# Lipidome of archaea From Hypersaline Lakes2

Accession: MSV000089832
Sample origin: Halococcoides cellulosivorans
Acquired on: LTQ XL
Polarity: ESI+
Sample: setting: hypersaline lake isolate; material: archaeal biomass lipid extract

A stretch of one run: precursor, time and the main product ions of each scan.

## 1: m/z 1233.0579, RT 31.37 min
strong (>30%): 1231.1921

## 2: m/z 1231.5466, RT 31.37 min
strong (>30%): 724.6332 725.5855 726.6840 1229.2195
medium (5-30%): 723.7294

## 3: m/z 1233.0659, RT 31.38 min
strong (>30%): 1231.2654 1233.0610

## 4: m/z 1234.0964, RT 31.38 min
strong (>30%): 1232.1404

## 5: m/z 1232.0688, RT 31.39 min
strong (>30%): 1230.1172
weak (<5%): 724.6017 725.7392 726.7743

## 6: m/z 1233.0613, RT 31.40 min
strong (>30%): 1231.3127

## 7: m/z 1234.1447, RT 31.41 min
strong (>30%): 1232.1602

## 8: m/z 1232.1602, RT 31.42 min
strong (>30%): 1232.0076

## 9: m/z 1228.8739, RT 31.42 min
strong (>30%): 723.6248 724.6059
medium (5-30%): 885.3586 1047.3788
weak (<5%): 325.0783 443.4346 486.8823 884.0488 884.6854 886.4671 1046.4414 1048.4199

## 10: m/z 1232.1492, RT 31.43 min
strong (>30%): 1230.0601
weak (<5%): 724.6624 725.7360 726.7026

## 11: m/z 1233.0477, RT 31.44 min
strong (>30%): 1231.3286

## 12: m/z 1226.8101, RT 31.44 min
strong (>30%): 723.6782
medium (5-30%): 443.4473 721.5947 722.9980 883.6299 884.6209 885.2947 1047.4285
weak (<5%): 325.2021 373.2665 535.0051 859.1950 929.1751 1046.5386

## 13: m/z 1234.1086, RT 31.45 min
strong (>30%): 1232.0046

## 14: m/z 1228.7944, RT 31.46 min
strong (>30%): 723.5863
medium (5-30%): 724.6344 885.0857 1047.7211
weak (<5%): 325.0805 443.2875 486.9352 883.6714 886.1638 1046.4382

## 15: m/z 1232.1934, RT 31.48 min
strong (>30%): 1230.0792
weak (<5%): 724.6981 725.7151 726.7226

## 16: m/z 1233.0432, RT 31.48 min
strong (>30%): 1231.3301

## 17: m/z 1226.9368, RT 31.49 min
strong (>30%): 723.5778
medium (5-30%): 443.3470 721.5522 859.0707 884.2800 885.1127 1047.0450
weak (<5%): 325.0912 373.2331 535.1012 883.3826 929.0857 1045.3188 1047.7737

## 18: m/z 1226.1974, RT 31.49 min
strong (>30%): 443.4412 721.5579 859.0589
medium (5-30%): 373.1686 444.4376 534.6541 535.2720 605.2837 722.6326 767.1368 883.6771 929.1052 930.1353 1045.6300

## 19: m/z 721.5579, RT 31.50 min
strong (>30%): 373.2274 443.3057
medium (5-30%): 425.5132
weak (<5%): 167.0995 183.0405 223.0574 237.1751 265.3096 280.8301 355.4083 374.4523 441.2077 444.4638 665.5244

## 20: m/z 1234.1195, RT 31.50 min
strong (>30%): 1232.0746

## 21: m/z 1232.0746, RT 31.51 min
strong (>30%): 1232.0699

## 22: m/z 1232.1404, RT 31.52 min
strong (>30%): 1230.0488 1232.1331
weak (<5%): 724.7471 725.8326 726.8107

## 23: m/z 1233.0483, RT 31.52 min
strong (>30%): 1231.2852 1233.0472

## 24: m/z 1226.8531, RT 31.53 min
strong (>30%): 723.6389
medium (5-30%): 373.1815 443.4262 534.9321 721.5439 722.7614 859.0530 883.5540 884.6882 885.4576 929.0202 1047.3922
weak (<5%): 325.2251 697.3130

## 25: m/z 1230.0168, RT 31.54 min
strong (>30%): 723.5334 724.6066 1228.0610
medium (5-30%): 725.6903 885.0620 885.9955 886.7011 1047.5540 1048.4138
weak (<5%): 325.1755 444.4194 884.0992 887.4871 1049.2444

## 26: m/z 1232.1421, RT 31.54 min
strong (>30%): 1230.0398

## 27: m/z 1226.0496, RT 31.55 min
strong (>30%): 443.3826 721.6179
medium (5-30%): 325.1490 373.3405 444.3704 535.1641 605.2281 697.1475 722.7303 859.1897 883.5887 929.2181 930.0776 1045.3477

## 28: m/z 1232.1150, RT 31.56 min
strong (>30%): 1230.0100
weak (<5%): 724.7353 725.7126 726.8599

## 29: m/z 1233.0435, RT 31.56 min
strong (>30%): 1231.2478 1233.0498

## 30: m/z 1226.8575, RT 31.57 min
strong (>30%): 721.6172 723.7441
medium (5-30%): 373.2821 443.4653 534.9129 722.8567 859.2045 883.3793 885.2812 929.1831 1045.5820 1046.4901 1047.4270
weak (<5%): 884.3941

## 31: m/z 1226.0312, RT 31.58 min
strong (>30%): 443.3090 721.7253 859.1127
medium (5-30%): 325.1484 373.2759 444.3965 535.1682 697.2404 721.0141 722.6686 882.7371 883.5873 929.1744 1045.5219

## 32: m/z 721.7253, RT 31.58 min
strong (>30%): 373.3669 443.3651
medium (5-30%): 211.1747 223.2595 225.1743 372.6649 444.4537
weak (<5%): 155.1274 169.0331 197.1103 371.0695 374.2982 441.4060 665.3431

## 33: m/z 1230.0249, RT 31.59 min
strong (>30%): 724.6605 1228.1105 1230.0361
medium (5-30%): 723.7270 725.6862 886.2824 1048.5020
weak (<5%): 486.9023 722.9844 884.7596 885.5994 887.2690 1047.6327 1049.5912

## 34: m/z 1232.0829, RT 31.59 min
strong (>30%): 1230.0317

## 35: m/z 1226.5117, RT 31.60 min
strong (>30%): 443.3588 721.6579 722.7220 723.7594
medium (5-30%): 325.1196 373.2581 535.0514 697.0696 859.2404 883.4736 884.7930 929.0200 1045.4594 1046.6543

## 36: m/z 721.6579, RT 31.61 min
strong (>30%): 373.2622 443.3537
medium (5-30%): 152.9453 155.1033 197.0026 374.2386 425.3370 441.5131 444.4414
weak (<5%): 169.1151 225.1774 267.2123 355.2554 665.5102

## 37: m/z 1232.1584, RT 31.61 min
strong (>30%): 1230.0261 1232.1438
weak (<5%): 724.7302 725.6758 726.7808

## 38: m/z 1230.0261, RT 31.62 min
strong (>30%): 1230.0961

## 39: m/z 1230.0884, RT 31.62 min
strong (>30%): 723.6473 724.6758 1227.9937
medium (5-30%): 725.7189 885.0837 885.8994 886.6093 1047.3590 1048.4465
weak (<5%): 325.0936 443.3911 487.0187 887.5818 1049.3357

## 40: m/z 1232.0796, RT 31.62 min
strong (>30%): 1230.0020

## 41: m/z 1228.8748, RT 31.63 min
strong (>30%): 723.6534 724.6893
medium (5-30%): 884.3609 885.2684 1046.6343 1047.5095 1225.9601 1226.9885
weak (<5%): 325.1019 443.3911 487.0751 721.6525 886.5136 1048.5303

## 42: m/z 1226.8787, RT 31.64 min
strong (>30%): 721.6509 722.8585 723.6302
medium (5-30%): 373.3267 443.3918 535.1836 859.3714 883.3030 884.8223 885.4677 929.1788 1045.6140 1046.4556 1047.3398

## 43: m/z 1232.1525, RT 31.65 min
strong (>30%): 1230.0540
weak (<5%): 724.7333 726.7957

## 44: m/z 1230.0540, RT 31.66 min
strong (>30%): 1230.0179

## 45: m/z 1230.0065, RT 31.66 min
strong (>30%): 723.6646 724.6330 1228.0604
medium (5-30%): 725.6453 886.1918 1048.3558
weak (<5%): 325.2130 444.3851 486.7335 884.4538 885.1924 887.1855 1046.9705 1049.2694

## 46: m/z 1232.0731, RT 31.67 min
strong (>30%): 1230.0420

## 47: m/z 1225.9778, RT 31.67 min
strong (>30%): 443.4757 721.6765
medium (5-30%): 325.0510 373.2659 444.4133 535.0224 721.0024 722.7185 859.2451 860.3142 883.5239 929.2181 930.1606 1045.4121

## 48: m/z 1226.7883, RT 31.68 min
strong (>30%): 721.6929 722.8420 723.6568 883.3672
medium (5-30%): 325.2733 373.1578 443.3758 535.0415 721.0822 859.3091 884.6506 929.0064 1045.3541 1047.3374

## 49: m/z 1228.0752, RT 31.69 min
strong (>30%): 1225.9399

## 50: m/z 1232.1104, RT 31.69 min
strong (>30%): 1230.0923
weak (<5%): 724.4838 725.5886

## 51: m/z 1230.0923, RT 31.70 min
strong (>30%): 1230.0774

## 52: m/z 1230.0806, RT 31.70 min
strong (>30%): 724.7028 1228.0741
medium (5-30%): 723.8702 725.6812 886.4655 1048.0350
weak (<5%): 443.4685 884.7529 885.7770 887.3364 1046.9286 1048.7092 1049.4244

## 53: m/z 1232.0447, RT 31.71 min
strong (>30%): 1229.9907 1232.0273

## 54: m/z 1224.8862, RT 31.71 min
strong (>30%): 373.1959 443.3275 444.3851 721.6904 859.1544 929.1448
medium (5-30%): 325.0972 535.0459 578.9360 604.7188 605.4595 719.5616 720.9924 883.7581

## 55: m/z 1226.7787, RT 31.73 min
strong (>30%): 721.6856 722.7349 723.6826 883.0240
medium (5-30%): 373.2037 443.4236 534.8856 721.0288 859.1373 883.7451 884.5182 885.4785 1045.5391 1047.3323

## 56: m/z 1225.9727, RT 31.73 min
strong (>30%): 1224.0093

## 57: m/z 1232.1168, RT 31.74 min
strong (>30%): 1230.1460
weak (<5%): 724.7371 726.7084

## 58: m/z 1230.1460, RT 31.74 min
strong (>30%): 1230.0350

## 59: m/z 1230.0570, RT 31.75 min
strong (>30%): 724.6939 1228.0580
medium (5-30%): 723.8174 725.6419 1048.3101
weak (<5%): 722.9977 885.5533 886.5075 1046.9395 1049.4148

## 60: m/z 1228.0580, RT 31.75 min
strong (>30%): 1228.0710

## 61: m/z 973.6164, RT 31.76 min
strong (>30%): 265.1995 309.2363 339.4152 353.2733 383.3943 397.3881 441.4407 485.3527 529.4150 573.4448 723.5666 885.7031 929.8010 930.7747

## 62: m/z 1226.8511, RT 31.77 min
strong (>30%): 721.7715 722.6936 723.5545 883.5883
medium (5-30%): 373.1529 443.3641 535.0727 721.1232 859.1359 882.7653 884.7153 929.0035 1045.3147 1046.5334

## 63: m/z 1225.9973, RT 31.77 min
strong (>30%): 1225.9927
weak (<5%): 949.6431 1223.9758

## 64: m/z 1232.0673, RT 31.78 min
strong (>30%): 1230.0417 1232.0758
weak (<5%): 725.6166

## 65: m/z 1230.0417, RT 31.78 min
strong (>30%): 1229.9613

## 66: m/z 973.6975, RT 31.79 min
strong (>30%): 265.2351 309.2503 339.2640 353.2921 383.2418 397.3054 441.3157 485.3678 665.6671 723.5165 885.6275 929.5493
medium (5-30%): 573.3873 603.5275

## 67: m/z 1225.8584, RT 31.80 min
strong (>30%): 443.4565 721.6306
medium (5-30%): 325.1042 373.2690 444.4412 535.1265 720.9816 722.7570 859.1713 882.8512 883.6957 929.0723 930.2454 1045.5811

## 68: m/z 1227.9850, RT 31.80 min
strong (>30%): 1226.0608

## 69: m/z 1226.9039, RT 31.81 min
strong (>30%): 721.6797 722.6370 723.6827 883.7429
medium (5-30%): 373.2135 443.3234 534.9705 721.0002 859.1461 882.8899 884.7990 1045.4034 1046.4503 1047.3191

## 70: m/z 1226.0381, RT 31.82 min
strong (>30%): 1224.1302

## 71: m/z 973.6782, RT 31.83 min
strong (>30%): 309.3189 339.3190 353.3684 383.3911 397.3564 441.4111 485.4351 529.4273 723.4242 885.6701 886.6315 929.6824 930.8869
medium (5-30%): 617.3092

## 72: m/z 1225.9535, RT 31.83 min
strong (>30%): 443.4599 721.6276 883.5339
medium (5-30%): 325.1241 373.1727 444.4776 535.1813 720.8520 722.7253 859.2468 929.0137 930.0475 1045.4552 1223.9824

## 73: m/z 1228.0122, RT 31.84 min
strong (>30%): 1226.0226

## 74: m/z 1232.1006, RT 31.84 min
strong (>30%): 1230.0310

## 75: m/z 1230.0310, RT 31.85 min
strong (>30%): 1230.0281

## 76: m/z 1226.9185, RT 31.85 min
strong (>30%): 721.6888 722.7280 723.7448
medium (5-30%): 325.0869 373.2746 443.4244 535.0304 859.2912 882.9106 883.5972 884.5860 1045.6757 1046.7742 1225.3311

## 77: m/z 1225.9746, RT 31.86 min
strong (>30%): 1224.0409

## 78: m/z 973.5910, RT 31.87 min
strong (>30%): 265.3143 309.2482 339.2709 353.3258 383.2879 397.3364 441.3861 485.4617 577.3813 603.4064 709.4092 723.4350 885.6526 929.6331

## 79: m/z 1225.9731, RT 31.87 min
strong (>30%): 443.3499 721.6537 722.6196 883.7467
medium (5-30%): 325.1975 373.2159 444.4248 535.0807 720.9557 859.3643 882.8743 929.2405 1045.4497 1223.9611

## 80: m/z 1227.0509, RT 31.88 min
strong (>30%): 1225.0787

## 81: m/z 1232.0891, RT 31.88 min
strong (>30%): 1230.1836 1232.0784

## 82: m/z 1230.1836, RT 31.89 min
strong (>30%): 1230.0710

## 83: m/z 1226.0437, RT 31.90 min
strong (>30%): 443.3375 721.7565 883.5212
medium (5-30%): 373.2159 444.3945 534.7727 605.8680 720.9981 722.6761 859.2736 929.2482 930.0867 1045.2898 1223.9438

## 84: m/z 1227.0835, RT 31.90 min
strong (>30%): 1225.0253

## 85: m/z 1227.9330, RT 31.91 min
strong (>30%): 1225.9670
medium (5-30%): 722.8414 723.6680
weak (<5%): 373.2571 443.4506 721.7142 724.6821 860.2150 883.8947 884.7752 885.4809 1046.4664 1047.4020

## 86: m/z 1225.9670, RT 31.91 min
strong (>30%): 1226.0483

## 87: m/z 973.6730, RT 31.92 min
strong (>30%): 265.2244 309.3259 339.4050 353.3411 397.3101 441.4244 485.4077 529.3800 573.5305 723.6157 885.5833 929.7382
medium (5-30%): 221.1471 709.6223

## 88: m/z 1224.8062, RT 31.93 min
strong (>30%): 443.4081 444.4269 721.6150 929.0938 930.1597
medium (5-30%): 325.1298 373.2164 535.0056 579.0715 605.3294 719.7228 720.8704 768.2917 931.1516

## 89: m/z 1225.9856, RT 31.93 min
strong (>30%): 1225.9875
medium (5-30%): 1223.9877
weak (<5%): 949.9002

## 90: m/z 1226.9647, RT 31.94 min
strong (>30%): 721.7358 722.7726 723.8008 1225.3951
medium (5-30%): 373.3436 443.4210 534.9577 721.1028 859.1829 883.5613 884.7788 1045.4089 1046.6737 1224.2302

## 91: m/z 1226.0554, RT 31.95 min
strong (>30%): 1226.0629
weak (<5%): 949.6502 1223.9651
